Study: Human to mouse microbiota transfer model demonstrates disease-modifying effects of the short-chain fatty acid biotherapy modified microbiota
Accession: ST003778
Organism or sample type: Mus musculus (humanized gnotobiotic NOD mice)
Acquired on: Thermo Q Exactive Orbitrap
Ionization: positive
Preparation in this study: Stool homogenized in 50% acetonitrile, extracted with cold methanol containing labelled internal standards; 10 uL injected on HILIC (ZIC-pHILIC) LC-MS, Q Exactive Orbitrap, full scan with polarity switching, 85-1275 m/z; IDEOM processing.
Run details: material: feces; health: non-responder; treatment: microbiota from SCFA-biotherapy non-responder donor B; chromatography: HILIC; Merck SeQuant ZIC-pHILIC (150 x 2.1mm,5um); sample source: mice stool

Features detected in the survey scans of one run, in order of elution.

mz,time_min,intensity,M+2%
411.2382,4.67,2.7e6,-
729.3936,4.67,1.1e6,-
607.3146,4.68,2.1e6,-
442.2825,4.68,1.8e6,-
395.2431,4.68,1.7e6,-
458.2756,4.68,1.6e6,-
834.6086,4.68,1.5e6,-
373.2005,4.68,1.5e6,-
433.2681,4.68,1.2e6,-
571.3061,4.68,1.2e6,-
213.1243,4.68,1.1e6,-
400.2347,4.68,1.1e6,-
400.2703,4.68,1.1e6,-
239.1645,4.68,1.0e6,-
520.2800,4.68,9.8e5,-
318.2031,4.68,9.8e5,-
327.2173,4.70,4.2e6,-
460.2919,4.70,3.2e6,-
446.2763,4.70,3.0e6,-
408.2427,4.70,2.7e6,-
466.2920,4.70,2.5e6,-
450.2976,4.70,2.5e6,-
364.2701,4.70,2.4e6,-
423.2748,4.70,2.4e6,-
439.2559,4.70,2.3e6,-
378.2498,4.70,2.3e6,-
328.2227,4.70,2.2e6,-
347.2434,4.70,2.1e6,-
504.2925,4.70,2.0e6,-
587.3332,4.70,1.9e6,-
609.3285,4.70,1.7e6,-
329.2322,4.70,1.7e6,-
338.1732,4.70,1.6e6,-
434.2571,4.70,1.5e6,-
331.2477,4.70,1.5e6,-
484.3024,4.70,1.3e6,-
369.2272,4.70,1.3e6,-
424.2800,4.70,1.3e6,-
404.2116,4.70,1.3e6,-
398.2304,4.70,1.2e6,-
414.2512,4.70,1.2e6,-
346.2349,4.70,1.1e6,-
292.1993,4.70,1.0e6,-
468.2527,4.70,1.0e6,-
584.3664,4.70,9.9e5,-
425.2404,4.71,3.3e6,-
412.2401,4.71,2.6e6,-
402.2490,4.71,1.6e6,-
541.2661,4.71,1.5e6,-
605.3420,4.71,1.5e6,-
534.3433,4.71,1.4e6,-
549.2936,4.73,3.7e6,-
586.3436,4.73,2.0e6,-
699.3511,4.74,1.1e6,-
835.8938,4.76,1.1e6,-
338.2773,4.77,9.8e5,-
375.3303,4.79,1.2e6,-
469.3331,4.80,1.0e6,-
504.3707,4.82,2.4e6,-
458.3724,4.82,1.9e6,-
459.3819,4.82,1.3e6,-
376.2248,4.82,1.2e6,-
325.1550,4.83,1.3e6,-
422.2910,4.83,1.2e6,-
438.2970,4.83,1.0e6,-
310.2747,4.85,1.7e6,-
456.3590,4.85,1.2e6,-
472.3525,4.85,9.8e5,-
440.3614,4.88,3.1e6,-
357.3016,4.88,2.3e6,-
377.2677,4.88,1.4e6,-
391.2871,4.89,3.3e6,-
653.4750,4.89,1.8e6,-
431.2787,4.89,1.5e6,-
339.2897,4.89,1.1e6,-
490.3909,4.89,1.1e6,-
491.3738,4.89,1.1e6,-
373.2756,4.91,4.6e6,-
265.1554,4.91,3.6e6,-
355.2640,4.91,3.5e6,-
834.6114,4.91,3.3e6,-
407.2795,4.91,3.0e6,-
380.2178,4.91,1.5e6,-
389.2709,4.91,1.4e6,-
388.1872,4.91,1.4e6,-
368.2158,4.91,1.0e6,-
293.1507,4.91,1.0e6,-
297.1284,4.91,9.9e5,-
316.2245,4.92,2.9e6,-
362.1731,4.92,2.5e6,-
341.1712,4.92,2.4e6,-
366.2036,4.92,2.2e6,-
541.2668,4.92,2.0e6,-
319.1659,4.92,2.0e6,-
639.4596,4.92,1.8e6,-
817.5833,4.92,1.8e6,-
409.2218,4.92,1.7e6,-
354.2033,4.92,1.6e6,-
257.1754,4.92,1.1e6,-
387.2595,4.92,1.1e6,-
